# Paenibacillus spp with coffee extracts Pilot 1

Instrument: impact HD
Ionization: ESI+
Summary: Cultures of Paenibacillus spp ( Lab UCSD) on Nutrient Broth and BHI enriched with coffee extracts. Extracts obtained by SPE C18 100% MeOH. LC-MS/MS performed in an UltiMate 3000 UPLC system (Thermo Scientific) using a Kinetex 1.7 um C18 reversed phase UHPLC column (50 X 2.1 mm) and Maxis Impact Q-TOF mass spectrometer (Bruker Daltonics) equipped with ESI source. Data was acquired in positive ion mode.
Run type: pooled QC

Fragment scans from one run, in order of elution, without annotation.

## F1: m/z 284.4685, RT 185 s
Big peaks, over 50%: 110.035, 211.096, 238.067 | Mid-size peaks, 15 to 50%: 70.021, 108.009, 155.983, 156.047, 228.125, 235.099 | Small peaks, up to 15%: 92.010, 93.004, 98.937, 112.050, 113.059, 115.051, 130.969, 136.052, 138.035, 141.071, 148.985, 155.053, 162.074, 166.033, 169.076, 176.089, 185.078, 195.066, 197.108, 207.101, 210.035, 212.086, 212.125, 220.024, 232.102, 236.102, 239.069

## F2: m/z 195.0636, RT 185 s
Big peaks, over 50%: 138.035 | Mid-size peaks, 15 to 50%: 110.035, 123.009, 195.063 | Small peaks, up to 15%: 69.000, 70.022, 83.019, 98.022, 109.003, 139.038, 150.939, 154.044

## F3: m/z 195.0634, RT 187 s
Big peaks, over 50%: 138.034 | Mid-size peaks, 15 to 50%: 110.035, 123.009, 195.063 | Small peaks, up to 15%: 69.000, 83.019, 109.004, 111.038, 124.077, 139.038, 150.940, 154.044

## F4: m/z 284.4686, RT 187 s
Big peaks, over 50%: 110.035 | Mid-size peaks, 15 to 50%: 108.008, 155.982, 156.048, 211.097, 235.098, 238.066 | Small peaks, up to 15%: 70.020, 83.020, 84.007, 92.010, 93.005, 98.938, 111.036, 112.051, 115.053, 125.037, 134.966, 141.075, 148.981, 152.041, 162.077, 166.032, 166.995, 169.069, 197.106, 207.101, 210.036, 210.068, 212.091, 217.085, 228.125, 231.103, 239.073, 249.131, 253.112

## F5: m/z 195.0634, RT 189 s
Big peaks, over 50%: 138.035 | Mid-size peaks, 15 to 50%: 110.035, 123.009, 195.063 | Small peaks, up to 15%: 69.000, 70.021, 83.019, 98.022, 109.003, 111.020, 124.079, 139.037, 154.044

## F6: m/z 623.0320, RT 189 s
Big peaks, over 50%: 540.003, 623.031 | Mid-size peaks, 15 to 50%: 393.962, 413.969, 455.982, 475.989, 477.983, 558.014 | Small peaks, up to 15%: 269.920, 287.932, 289.928, 290.912, 291.923, 329.947, 331.942, 351.950, 353.945, 373.954, 395.958, 415.965, 457.978, 478.981, 541.006

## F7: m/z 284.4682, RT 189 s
Big peaks, over 50%: 110.035 | Mid-size peaks, 15 to 50%: 70.021, 155.983, 156.048, 211.097, 235.097, 238.065 | Small peaks, up to 15%: 83.019, 84.040, 93.007, 98.937, 108.008, 111.038, 112.049, 115.051, 120.048, 129.984, 130.967, 134.965, 136.054, 138.036, 152.975, 166.031, 166.995, 169.070, 185.078, 197.105, 207.101, 210.030, 212.094, 217.087, 228.124, 231.106, 249.082, 249.129, 253.113

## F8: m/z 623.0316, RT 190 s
Big peaks, over 50%: 540.003, 623.031 | Mid-size peaks, 15 to 50%: 393.962, 413.969, 455.982, 475.988, 477.984, 558.014 | Small peaks, up to 15%: 125.958, 269.920, 287.932, 289.927, 290.912, 291.924, 309.937, 311.934, 329.947, 331.941, 333.937, 349.953, 351.948, 352.935, 353.945, 373.955, 395.959, 415.965, 457.978, 478.981, 541.006, 559.016

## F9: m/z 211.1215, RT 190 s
Big peaks, over 50%: 98.022, 138.097, 154.045, 211.122 | Mid-size peaks, 15 to 50%: 70.021, 86.056, 114.056, 153.036, 155.126, 183.123 | Small peaks, up to 15%: 71.026, 72.000, 98.938, 99.027, 104.997, 110.034, 123.057, 126.044, 127.052, 130.969, 134.027, 137.040, 138.038, 139.097, 148.944, 148.979, 149.030, 153.113, 155.050, 156.048, 163.949, 165.112, 184.034, 194.092, 195.064, 195.092

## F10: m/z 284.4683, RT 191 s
Big peaks, over 50%: 110.035, 211.096 | Mid-size peaks, 15 to 50%: 70.020, 155.982, 156.048, 228.124, 235.099, 238.069 | Small peaks, up to 15%: 83.021, 92.014, 98.938, 108.008, 111.037, 112.051, 115.051, 116.951, 129.071, 130.968, 138.036, 139.044, 148.982, 151.055, 162.075, 166.034, 169.073, 176.090, 185.077, 190.999, 200.984, 207.100, 217.085, 231.104, 236.103, 239.069, 249.122, 282.090

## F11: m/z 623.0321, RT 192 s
Big peaks, over 50%: 540.004, 623.031 | Mid-size peaks, 15 to 50%: 393.962, 413.970, 455.981, 475.989, 477.985, 558.015 | Small peaks, up to 15%: 125.958, 269.921, 274.915, 287.932, 289.928, 290.913, 291.925, 329.945, 331.941, 333.938, 349.952, 351.949, 352.935, 353.944, 373.955, 395.959, 415.964, 457.978, 478.982, 541.006, 559.017

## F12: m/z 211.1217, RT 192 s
Big peaks, over 50%: 70.020, 98.022, 138.096, 154.044, 211.121 | Mid-size peaks, 15 to 50%: 72.000, 86.055, 114.056, 153.036, 183.123 | Small peaks, up to 15%: 69.027, 76.995, 83.021, 84.998, 99.025, 104.997, 109.040, 110.035, 122.049, 125.037, 126.047, 127.052, 134.029, 137.039, 139.101, 140.112, 148.944, 149.029, 155.052, 155.125, 165.112, 167.129, 184.126, 194.093

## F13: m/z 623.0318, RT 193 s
Big peaks, over 50%: 540.003, 623.031 | Mid-size peaks, 15 to 50%: 393.962, 413.969, 455.981, 475.989, 477.984, 558.015 | Small peaks, up to 15%: 269.920, 287.932, 289.928, 290.912, 291.924, 311.933, 329.947, 331.941, 333.936, 349.953, 351.949, 353.945, 373.955, 395.959, 415.964, 457.977, 478.984, 541.004, 559.015

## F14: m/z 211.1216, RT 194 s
Big peaks, over 50%: 70.021, 98.021, 114.056, 138.096, 154.044, 211.121 | Mid-size peaks, 15 to 50%: 86.055, 127.054, 155.125, 183.122, 194.093 | Small peaks, up to 15%: 71.025, 72.001, 99.023, 104.996, 110.034, 111.994, 115.057, 116.949, 125.036, 126.047, 137.040, 138.023, 139.098, 148.984, 150.938, 152.039, 153.035, 155.051, 156.047, 160.000, 166.094, 195.098

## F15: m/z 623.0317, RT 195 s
Big peaks, over 50%: 540.003, 623.031 | Mid-size peaks, 15 to 50%: 393.962, 413.968, 455.981, 475.989, 477.984, 558.015 | Small peaks, up to 15%: 125.958, 269.920, 287.932, 289.928, 290.913, 291.923, 311.935, 329.945, 331.941, 333.937, 351.949, 353.943, 373.954, 391.966, 395.959, 415.965, 457.978, 478.985, 541.007, 559.016

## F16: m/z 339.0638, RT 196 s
Big peaks, over 50%: 154.032, 155.039, 156.048 | Mid-size peaks, 15 to 50%: 120.010, 136.008, 157.019, 183.980, 201.030, 339.064 | Small peaks, up to 15%: 70.021, 92.994, 98.938, 108.008, 110.034, 116.949, 125.025, 126.032, 127.016, 129.070, 134.965, 140.014, 141.021, 148.020, 150.026, 158.025, 162.039, 170.026, 173.030, 195.062, 197.999, 215.045, 218.001, 258.059, 273.082, 274.961, 292.971

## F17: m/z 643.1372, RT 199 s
Big peaks, over 50%: 333.050 | Mid-size peaks, 15 to 50%: 334.053 | Small peaks, up to 15%: 156.048, 311.067, 335.049, 385.040

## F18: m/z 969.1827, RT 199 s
Big peaks, over 50%: 659.102 | Mid-size peaks, 15 to 50%: 355.034, 385.039, 660.104, 661.100 | Small peaks, up to 15%: 311.067, 312.073, 333.050, 356.037, 367.029, 386.041, 403.051, 513.069, 513.568, 662.101, 663.095, 677.112, 681.086

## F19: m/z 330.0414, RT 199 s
Big peaks, over 50%: 155.983, 156.048, 311.067 | Mid-size peaks, 15 to 50%: 108.008, 127.017, 154.031, 170.025, 218.003, 245.084 | Small peaks, up to 15%: 92.010, 93.018, 110.034, 139.985, 155.040, 156.985, 173.032, 177.023, 193.999, 197.993, 202.009, 211.019, 212.015, 214.062, 219.006, 230.023, 231.976, 239.985, 247.098, 248.035, 249.026, 249.988, 270.027, 306.047, 312.069, 313.067, 324.063

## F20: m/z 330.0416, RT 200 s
Big peaks, over 50%: 155.982, 156.047, 311.067 | Mid-size peaks, 15 to 50%: 92.011, 108.008, 127.017, 154.033, 170.026, 218.002, 245.082 | Small peaks, up to 15%: 98.941, 110.035, 129.068, 134.965, 173.034, 174.980, 177.023, 195.064, 200.044, 202.006, 214.059, 220.029, 230.013, 230.058, 232.110, 234.010, 239.982, 248.036, 249.986, 252.029, 254.024, 270.035, 289.041, 306.047, 312.071, 313.067

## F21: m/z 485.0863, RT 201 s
Big peaks, over 50%: 311.067, 385.040 | Mid-size peaks, 15 to 50%: 155.983, 156.048, 333.051, 367.027, 386.038 | Small peaks, up to 15%: 108.010, 110.034, 148.981, 155.041, 156.989, 157.048, 168.996, 195.066, 211.119, 218.003, 236.027, 245.083, 246.088, 276.934, 312.069, 313.058, 330.042, 339.047, 349.015, 349.197, 355.029, 368.029, 370.010, 371.009, 387.039, 388.033, 403.054, 404.046, 425.019

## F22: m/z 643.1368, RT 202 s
Big peaks, over 50%: 333.051 | Mid-size peaks, 15 to 50%: 334.054 | Small peaks, up to 15%: 86.057, 155.055, 155.984, 166.036, 301.080, 305.111, 311.061, 335.048, 349.013, 355.031, 367.028, 385.040, 520.005, 582.008, 602.023

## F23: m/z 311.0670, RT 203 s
Big peaks, over 50%: 108.008, 156.048 | Mid-size peaks, 15 to 50%: 92.010, 155.982 | Small peaks, up to 15%: 64.995, 93.017, 98.937, 109.012, 110.027, 116.952, 127.017, 134.964, 141.021, 154.032, 155.040, 156.985, 157.019, 157.050, 173.031, 210.032, 218.000, 230.059, 238.066, 245.084, 282.061, 311.067

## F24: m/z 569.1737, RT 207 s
Big peaks, over 50%: 291.076, 398.119 | Mid-size peaks, 15 to 50%: 279.073, 292.078 | Small peaks, up to 15%: 106.030, 110.035, 124.053, 129.069, 130.968, 155.984, 171.052, 186.007, 195.067, 196.075, 197.083, 204.022, 211.065, 212.073, 213.085, 214.092, 225.090, 227.108, 243.108, 280.080, 293.078, 317.128, 318.162, 319.164, 334.154, 366.082, 382.123, 383.127, 399.123, 400.121, 446.089, 569.173

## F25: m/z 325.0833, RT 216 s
Big peaks, over 50%: 108.008, 142.030, 155.982 | Mid-size peaks, 15 to 50%: 92.010, 98.937, 170.067 | Small peaks, up to 15%: 70.022, 80.008, 84.998, 104.955, 109.009, 110.036, 113.001, 116.952, 134.965, 140.014, 141.022, 143.033, 148.979, 152.977, 155.050, 156.986, 168.051, 169.059, 171.068, 173.031, 195.064, 203.985, 205.077, 216.041, 216.067, 229.052, 231.069, 243.072, 269.040, 325.083

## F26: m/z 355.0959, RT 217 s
Big peaks, over 50%: 243.069, 244.076, 259.100, 305.055 | Mid-size peaks, 15 to 50%: 155.982, 167.001, 168.049, 186.040, 200.058, 229.050, 242.071, 257.084, 306.056 | Small peaks, up to 15%: 98.937, 106.027, 108.008, 110.035, 116.951, 134.964, 143.029, 159.052, 161.043, 169.052, 171.028, 174.077, 185.046, 187.048, 202.074, 212.047, 216.079, 225.057, 227.072, 258.088, 260.104, 289.055, 292.971

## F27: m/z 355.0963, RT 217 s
Big peaks, over 50%: 243.069, 244.075, 259.101, 305.056 | Mid-size peaks, 15 to 50%: 98.937, 108.008, 168.049, 186.041, 187.048, 200.059, 229.053, 242.073, 257.085 | Small peaks, up to 15%: 110.035, 116.950, 134.964, 151.008, 155.982, 159.053, 161.044, 166.998, 171.027, 174.076, 185.036, 201.060, 212.045, 225.057, 227.070, 245.082, 248.014, 258.090, 260.110, 289.051, 292.970, 306.057, 331.107

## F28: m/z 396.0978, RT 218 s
Big peaks, over 50%: 204.009, 220.005 | Mid-size peaks, 15 to 50%: 169.035, 222.002, 331.107 | Small peaks, up to 15%: 70.021, 98.935, 110.035, 115.922, 116.950, 120.047, 129.983, 130.970, 142.024, 152.979, 166.994, 168.029, 170.046, 180.004, 184.029, 192.011, 195.067, 205.014, 206.006, 211.123, 221.009, 231.108, 234.939, 247.035, 267.978, 292.972, 313.096, 329.065, 355.083, 393.214

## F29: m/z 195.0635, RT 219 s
Big peaks, over 50%: 138.035 | Mid-size peaks, 15 to 50%: 110.035, 123.009, 195.064 | Small peaks, up to 15%: 70.022, 83.019, 109.004, 139.038, 154.043

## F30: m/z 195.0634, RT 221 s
Big peaks, over 50%: 138.035 | Mid-size peaks, 15 to 50%: 110.035, 123.009, 195.063 | Small peaks, up to 15%: 69.000, 70.021, 83.019, 98.022, 109.003, 139.037, 154.043

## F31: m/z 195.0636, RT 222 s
Big peaks, over 50%: 138.035 | Mid-size peaks, 15 to 50%: 110.035, 123.009, 195.063 | Small peaks, up to 15%: 69.000, 70.021, 83.019, 98.022, 109.003, 111.019, 111.038, 139.037, 154.044

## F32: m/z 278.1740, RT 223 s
Big peaks, over 50%: 117.035, 191.061, 205.078, 218.087, 233.112 | Mid-size peaks, 15 to 50%: 91.015, 105.033, 129.037, 155.056, 178.051, 179.059, 192.066, 193.076, 203.062, 204.070, 234.115, 278.174 | Small peaks, up to 15%: 84.040, 92.018, 103.017, 106.037, 115.019, 118.039, 128.028, 141.039, 153.040, 156.060, 180.063, 190.053, 202.054, 206.081, 207.093, 216.071, 217.079, 219.090, 231.096

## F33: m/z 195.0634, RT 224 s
Big peaks, over 50%: 138.035 | Mid-size peaks, 15 to 50%: 110.035, 123.009, 195.063 | Small peaks, up to 15%: 69.000, 83.019, 109.004, 111.038, 139.037, 154.045, 178.052

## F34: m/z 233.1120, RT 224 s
Big peaks, over 50%: 191.061, 203.062, 204.069, 205.077, 218.087 | Mid-size peaks, 15 to 50%: 91.015, 105.033, 117.035, 129.037, 155.056, 178.052, 190.053, 192.067, 202.054, 217.079, 219.091, 233.112 | Small peaks, up to 15%: 79.013, 92.019, 103.017, 106.035, 115.019, 128.029, 141.038, 142.044, 153.041, 154.048, 156.060, 165.042, 179.057, 189.044, 193.074, 206.082, 215.065, 216.071, 231.096

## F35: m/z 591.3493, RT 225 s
Big peaks, over 50%: 278.174 | Mid-size peaks, 15 to 50%: 233.112, 279.178 | Small peaks, up to 15%: 105.033, 117.035, 191.060, 234.116, 280.181

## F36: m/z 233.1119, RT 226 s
Big peaks, over 50%: 191.060, 203.062, 204.069, 218.087 | Mid-size peaks, 15 to 50%: 91.015, 105.033, 115.019, 117.035, 129.036, 155.056, 178.052, 190.052, 192.066, 202.054, 205.077, 217.079, 219.090, 233.112 | Small peaks, up to 15%: 92.018, 103.017, 118.038, 128.029, 141.038, 142.045, 153.040, 154.047, 155.031, 156.060, 165.042, 179.058, 189.046, 193.074, 206.081, 215.063, 216.071, 231.095

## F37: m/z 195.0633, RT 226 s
Big peaks, over 50%: 138.035 | Mid-size peaks, 15 to 50%: 110.035, 123.009, 195.063 | Small peaks, up to 15%: 83.019, 98.022, 109.003, 115.019, 139.038, 154.044, 178.052, 192.064

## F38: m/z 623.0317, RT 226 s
Big peaks, over 50%: 540.003, 623.031 | Mid-size peaks, 15 to 50%: 393.962, 455.982, 475.988, 477.984, 558.014 | Small peaks, up to 15%: 125.958, 269.919, 287.931, 289.928, 290.912, 291.923, 311.932, 329.944, 331.940, 351.949, 353.945, 373.955, 395.958, 413.968, 415.965, 457.977, 478.981, 541.006

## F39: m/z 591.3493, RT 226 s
Big peaks, over 50%: 278.174 | Mid-size peaks, 15 to 50%: 233.112, 279.177 | Small peaks, up to 15%: 117.035, 191.061, 234.116

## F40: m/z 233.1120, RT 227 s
Big peaks, over 50%: 191.061, 203.062, 204.069, 205.077, 218.087 | Mid-size peaks, 15 to 50%: 91.015, 105.033, 115.019, 117.035, 129.037, 155.057, 178.051, 190.052, 192.067, 202.055, 217.079, 219.090, 233.111 | Small peaks, up to 15%: 92.018, 103.017, 116.024, 128.028, 141.038, 142.046, 153.040, 154.047, 155.032, 156.061, 165.042, 179.058, 189.045, 193.074, 206.081, 215.063, 216.070, 231.097
